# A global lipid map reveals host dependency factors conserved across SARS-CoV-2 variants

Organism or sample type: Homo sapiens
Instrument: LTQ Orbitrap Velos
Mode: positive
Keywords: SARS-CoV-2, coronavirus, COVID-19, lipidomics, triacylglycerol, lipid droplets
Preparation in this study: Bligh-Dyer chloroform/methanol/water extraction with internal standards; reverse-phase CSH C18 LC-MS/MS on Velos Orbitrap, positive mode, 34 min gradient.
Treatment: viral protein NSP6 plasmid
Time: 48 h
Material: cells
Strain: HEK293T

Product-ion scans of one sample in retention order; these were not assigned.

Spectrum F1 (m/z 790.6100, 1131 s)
184.0417 | 117
605.5076 | 115
648.4056 | 23
649.5317 | 1000
730.6535 | 37
731.5552 | 68
732.6401 | 240

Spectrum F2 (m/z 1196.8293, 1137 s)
219.1754 | 635
220.1790 | 268
563.2307 | 664
564.2334 | 1000
565.2365 | 465
619.2943 | 363
620.2969 | 669
621.2993 | 370
675.3563 | 352
676.3599 | 613
677.3620 | 397
731.4206 | 247
732.4219 | 773
733.4255 | 509
788.4839 | 254
789.4866 | 261
845.5529 | 263
901.6153 | 267

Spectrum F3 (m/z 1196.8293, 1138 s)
619.2877 | 218
620.2960 | 197
675.3349 | 271
676.3741 | 435
729.1026 | 561
730.2384 | 549
731.3813 | 593
732.4545 | 600
733.4229 | 183
784.5214 | 299
785.4081 | 568
786.2968 | 766
787.2234 | 323
841.1279 | 778
842.3007 | 1000
843.4415 | 289
898.2467 | 578
899.4121 | 203

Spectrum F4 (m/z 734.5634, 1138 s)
184.0699 | 1000
185.0656 | 288
186.0831 | 120
482.5386 | 22

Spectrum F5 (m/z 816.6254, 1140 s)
184.0151 | 76
323.2252 | 20
631.6550 | 510
632.6176 | 21
674.8608 | 44
675.6327 | 167
754.7892 | 23
756.5892 | 194
757.6970 | 263
758.6359 | 1000
770.7401 | 25
772.8392 | 26
773.7119 | 72
797.8959 | 24
798.8298 | 33
799.7188 | 24

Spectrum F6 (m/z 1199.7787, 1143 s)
678.5054 | 51
730.6230 | 63
731.4683 | 75
732.4060 | 106
733.4711 | 83
734.5172 | 59
735.5489 | 45
786.6172 | 53
787.6354 | 126
788.5648 | 89
789.4141 | 67
843.4879 | 80
844.4161 | 76
845.2880 | 96
899.7919 | 126
900.8386 | 112
921.6893 | 1000
922.6863 | 421

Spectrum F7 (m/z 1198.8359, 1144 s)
133.0816 | 465
154.1413 | 183
162.0226 | 187
188.0162 | 209
219.1746 | 366
329.7678 | 184
369.8065 | 195
459.5168 | 191
565.2292 | 184
613.2246 | 281
638.8623 | 198
643.7543 | 190
807.8837 | 337
899.6087 | 398
921.5956 | 1000
992.2731 | 202
1045.2892 | 263
1184.7650 | 603

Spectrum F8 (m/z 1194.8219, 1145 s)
563.2452 | 252
619.2938 | 274
675.3358 | 487
727.5936 | 84
729.1283 | 771
731.4111 | 720
784.5894 | 542
785.3542 | 608
786.1539 | 69
787.4614 | 139
839.1213 | 67
839.7275 | 61
841.0415 | 1000
843.6275 | 129
896.2059 | 102
897.2754 | 392
899.6245 | 145
953.3272 | 83

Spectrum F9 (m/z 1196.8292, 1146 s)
619.4057 | 237
620.4230 | 236
675.4583 | 283
676.4831 | 478
729.4283 | 446
730.4418 | 712
731.4697 | 579
732.5328 | 670
733.5040 | 315
785.3702 | 656
786.3212 | 1000
787.3345 | 556
841.2307 | 744
842.3421 | 952
843.3972 | 432
897.1679 | 364
898.5087 | 526
899.6073 | 221

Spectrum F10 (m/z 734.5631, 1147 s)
184.0627 | 1000
185.0716 | 288
186.0824 | 107
498.4986 | 21

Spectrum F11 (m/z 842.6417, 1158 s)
146.9818 | 96
152.8989 | 33
184.0743 | 1000
219.1741 | 96
225.9865 | 33
298.7365 | 33
362.1964 | 34
380.3364 | 34
425.4959 | 35
427.6724 | 33
477.2326 | 43
658.9721 | 43
659.5013 | 119
666.9964 | 35
760.4890 | 294
768.7169 | 52
784.4868 | 74
823.0823 | 39

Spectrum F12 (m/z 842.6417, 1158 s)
184.1320 | 23
656.7091 | 26
657.7977 | 108
659.6636 | 51
701.7411 | 85
760.6277 | 132
782.8512 | 115
783.7227 | 165
784.6805 | 1000

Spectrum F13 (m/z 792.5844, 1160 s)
184.0137 | 1000
185.0063 | 170
185.9928 | 31
481.3425 | 24
550.3109 | 45
551.3419 | 110
552.3605 | 21
733.4885 | 52

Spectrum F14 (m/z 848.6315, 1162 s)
476.4686 | 21
488.4428 | 21
564.3245 | 135
565.3336 | 31
566.3917 | 55
577.9252 | 21
605.6332 | 48
607.4661 | 20
665.4133 | 56
747.6846 | 81
779.8386 | 21
780.7244 | 363
788.5205 | 51
790.5073 | 1000
791.2281 | 39

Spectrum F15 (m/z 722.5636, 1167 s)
184.0541 | 30
184.0744 | 1000
185.0780 | 268
186.0788 | 115
722.5592 | 49

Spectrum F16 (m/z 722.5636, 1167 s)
184.0406 | 1000
185.0555 | 259
186.0511 | 100
598.4904 | 99
705.4229 | 40

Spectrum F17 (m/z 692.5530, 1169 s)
184.0743 | 1000
185.0779 | 255
186.0787 | 113
692.5562 | 99

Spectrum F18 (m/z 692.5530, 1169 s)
184.0627 | 1000
185.0674 | 327
186.0702 | 103
450.4230 | 22
451.3543 | 54
452.4409 | 34
482.4461 | 21

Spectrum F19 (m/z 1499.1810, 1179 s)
745.3235 | 22
746.5689 | 1000
747.6661 | 34
752.6036 | 92
753.6233 | 954
760.6118 | 122
766.9810 | 24
767.6524 | 131
929.6829 | 45
936.7216 | 44
1440.0297 | 77

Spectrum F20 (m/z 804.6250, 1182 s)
184.0785 | 93
478.7521 | 26
605.5677 | 275
607.7350 | 31
619.5659 | 480
663.5872 | 311
744.8120 | 24
745.6091 | 138
746.5862 | 1000
747.2549 | 25
761.5873 | 23

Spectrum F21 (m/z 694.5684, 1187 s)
184.0744 | 1000
185.0780 | 271
186.0788 | 123

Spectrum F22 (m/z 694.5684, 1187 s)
184.0535 | 1000
185.0687 | 358
186.0613 | 123

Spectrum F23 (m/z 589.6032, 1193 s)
143.0898 | 42
149.0947 | 21
187.0855 | 34
191.0641 | 48
279.2248 | 23
319.0638 | 42
325.6585 | 33
367.3233 | 50
457.5326 | 48
479.3979 | 69
513.6676 | 581
514.4641 | 43
519.6830 | 36
529.4995 | 69
531.4486 | 1000
533.2487 | 54
534.1483 | 70

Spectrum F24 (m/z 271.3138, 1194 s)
82.0617 | 1000
91.1053 | 58
95.0957 | 62
96.1342 | 226
107.0911 | 162
124.0661 | 162
158.1682 | 68
209.2638 | 138
254.2964 | 277

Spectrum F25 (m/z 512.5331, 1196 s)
112.9456 | 44
126.0163 | 49
128.8690 | 43
212.7680 | 47
213.1700 | 51
242.2496 | 47
258.3083 | 99
265.3206 | 48
270.3078 | 1000
271.3144 | 438
288.3185 | 283
289.3251 | 853
341.2027 | 46
474.1859 | 49
494.5225 | 96
495.5316 | 102
509.0995 | 53
512.5366 | 461

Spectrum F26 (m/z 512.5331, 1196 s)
242.2298 | 181
269.2605 | 56
270.2917 | 672
271.2954 | 1000
288.3543 | 154
289.3115 | 599
482.5828 | 93
493.5193 | 65
494.5732 | 405
495.5400 | 903

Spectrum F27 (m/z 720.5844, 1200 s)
184.0743 | 1000
184.0948 | 26
185.0779 | 266
186.0787 | 117

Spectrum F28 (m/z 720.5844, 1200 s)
184.0675 | 1000
185.0445 | 280
186.0349 | 111

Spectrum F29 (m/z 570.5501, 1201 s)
121.1327 | 56
123.0865 | 55
135.0069 | 100
149.0858 | 83
151.1140 | 46
153.1759 | 33
158.1599 | 37
172.2027 | 50
207.2576 | 39
225.1752 | 493
254.2843 | 227
272.2855 | 1000
328.3756 | 122
496.5888 | 101
514.5089 | 27

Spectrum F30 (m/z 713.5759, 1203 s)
149.9147 | 22
170.1910 | 30
191.7725 | 23
220.0643 | 21
272.2993 | 22
273.2997 | 26
277.0338 | 24
308.0699 | 32
404.4312 | 22
427.5043 | 23
538.7471 | 26
562.8485 | 21
570.5504 | 135
571.5535 | 146
572.5563 | 1000
578.4190 | 22
634.7568 | 23
696.2784 | 23

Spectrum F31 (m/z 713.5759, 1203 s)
570.6265 | 120
571.7327 | 185
572.6171 | 1000

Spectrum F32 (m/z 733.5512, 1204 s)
120.9669 | 551
145.9987 | 48
164.0094 | 1000
184.0744 | 135
225.2228 | 39
272.2983 | 35
401.2088 | 37
419.2195 | 31
448.2842 | 74
570.5509 | 852
592.5330 | 761
610.5433 | 32
690.5103 | 192
733.5536 | 43

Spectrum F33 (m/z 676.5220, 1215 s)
95.0858 | 48
97.1015 | 37
109.1018 | 29
121.1015 | 56
123.1173 | 28
124.9377 | 31
135.1175 | 44
266.2851 | 74
267.2893 | 81
268.2919 | 50
308.2943 | 33
311.2599 | 669
312.2632 | 1000
313.2660 | 634
364.2628 | 64
365.2659 | 117
366.2700 | 88
535.5132 | 94

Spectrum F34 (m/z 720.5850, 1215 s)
184.0744 | 1000
185.0779 | 284
186.0789 | 102

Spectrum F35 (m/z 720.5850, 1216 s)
184.0669 | 1000
185.0442 | 290
186.0524 | 106

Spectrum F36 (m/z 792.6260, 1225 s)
184.0886 | 259
606.6724 | 38
607.6318 | 169
651.5021 | 1000
732.4590 | 47
733.5053 | 239
734.5522 | 722
748.6669 | 22
749.5242 | 68
774.7548 | 68

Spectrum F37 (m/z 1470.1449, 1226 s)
734.5874 | 678
735.5944 | 1000
736.5640 | 554
748.5721 | 91
749.5798 | 130
750.5927 | 78
917.5520 | 39
918.6520 | 66
919.6840 | 47
1411.1600 | 51

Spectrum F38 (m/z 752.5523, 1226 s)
361.2848 | 52
362.3398 | 133
363.3437 | 117
364.2906 | 833
365.2911 | 1000
366.2631 | 427
387.2909 | 290
388.3160 | 648
389.3226 | 438
390.2941 | 255
391.2980 | 439
392.3141 | 237
611.5530 | 132
693.6000 | 85
709.4609 | 161
734.5649 | 558

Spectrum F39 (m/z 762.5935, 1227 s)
184.0059 | 1000
185.0432 | 227
186.1068 | 66
378.2416 | 197
385.2677 | 72
744.5959 | 34

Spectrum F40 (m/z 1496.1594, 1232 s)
734.5865 | 542
735.6313 | 901
736.6154 | 469
748.6151 | 86
749.6911 | 142
750.6847 | 85
760.6475 | 598
761.6685 | 1000
762.6044 | 503
774.6377 | 70
775.6824 | 158
776.6790 | 70
917.7627 | 31
918.8126 | 38
919.6464 | 62
944.7288 | 37
945.7946 | 51
1437.2583 | 70

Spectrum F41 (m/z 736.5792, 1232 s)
184.0744 | 1000
184.0986 | 22
185.0780 | 257
186.0788 | 106

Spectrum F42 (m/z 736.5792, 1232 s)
184.0420 | 1000
185.0371 | 259
186.0552 | 124

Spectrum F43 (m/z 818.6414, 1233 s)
184.0590 | 1000
480.4579 | 31
578.5080 | 152
633.7150 | 25
677.7430 | 82
760.5844 | 746

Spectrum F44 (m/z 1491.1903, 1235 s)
731.0577 | 122
731.7084 | 497
745.7046 | 28
760.6363 | 843
761.4231 | 37
774.6417 | 93
942.7466 | 120
943.6992 | 1000

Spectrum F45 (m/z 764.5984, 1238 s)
125.0004 | 23
184.0744 | 1000
185.0780 | 434
186.0788 | 445
187.0822 | 120

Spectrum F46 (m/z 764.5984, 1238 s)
184.0702 | 1000
185.0817 | 432
186.0791 | 436
187.0434 | 63
188.0731 | 21

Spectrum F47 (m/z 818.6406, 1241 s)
184.0629 | 127
633.6843 | 102
677.6532 | 74
758.3120 | 32
760.0203 | 101
760.6479 | 1000
761.2658 | 33

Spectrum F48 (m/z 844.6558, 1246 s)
184.0643 | 132
578.5652 | 23
659.6503 | 358
703.7103 | 37
784.7283 | 28
785.8534 | 79
786.6626 | 1000

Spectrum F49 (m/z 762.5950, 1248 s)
184.0342 | 1000
185.0306 | 291
186.0107 | 84
378.2238 | 121
385.3449 | 51

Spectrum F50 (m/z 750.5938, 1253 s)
146.9824 | 129
184.0741 | 1000
185.0777 | 241
186.0784 | 98
604.5405 | 38
626.5226 | 36

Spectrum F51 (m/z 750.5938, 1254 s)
184.0372 | 731
185.0529 | 221
186.0610 | 71
392.4290 | 22
604.5986 | 49
625.5856 | 172
626.5433 | 1000
627.2741 | 27

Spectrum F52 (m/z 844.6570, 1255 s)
659.6710 | 1000
784.5251 | 118
785.6502 | 100
786.7097 | 560

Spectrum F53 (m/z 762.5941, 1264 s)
184.0501 | 24
184.0743 | 1000
185.0780 | 227
186.0787 | 86

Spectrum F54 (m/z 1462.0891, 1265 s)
577.4944 | 1000
603.6804 | 990
718.6779 | 529
730.7329 | 408
744.7397 | 408
1394.5582 | 46
1403.8219 | 257

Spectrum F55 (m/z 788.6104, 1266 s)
184.0056 | 1000
185.0306 | 239
186.0186 | 58
506.3492 | 40

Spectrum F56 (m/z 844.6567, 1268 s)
659.6512 | 1000
702.7036 | 22
703.6226 | 155
762.6530 | 50
785.7581 | 44
786.6734 | 534
800.5552 | 26

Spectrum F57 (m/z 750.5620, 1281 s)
184.0247 | 1000
185.0308 | 272
186.1298 | 63
364.3924 | 73
387.3441 | 46
392.3318 | 41
609.5989 | 36
625.6816 | 58
626.5842 | 197
663.3932 | 173
706.4995 | 150
707.5513 | 111
732.6553 | 24

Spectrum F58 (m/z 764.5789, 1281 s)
184.0743 | 28
280.3031 | 30
361.2524 | 32
378.2942 | 1000
387.3141 | 562
404.3274 | 134
623.6769 | 35
663.4572 | 22
746.5667 | 143

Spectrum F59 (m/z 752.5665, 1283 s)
184.0332 | 36
292.3432 | 21
363.3093 | 294
364.2502 | 524
389.3108 | 316
390.2869 | 1000
611.5205 | 402
693.6165 | 64
708.6168 | 24
709.5563 | 21
734.6268 | 207

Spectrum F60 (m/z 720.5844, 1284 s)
184.0744 | 1000
184.0952 | 26
185.0781 | 225
186.0789 | 108
720.5854 | 69
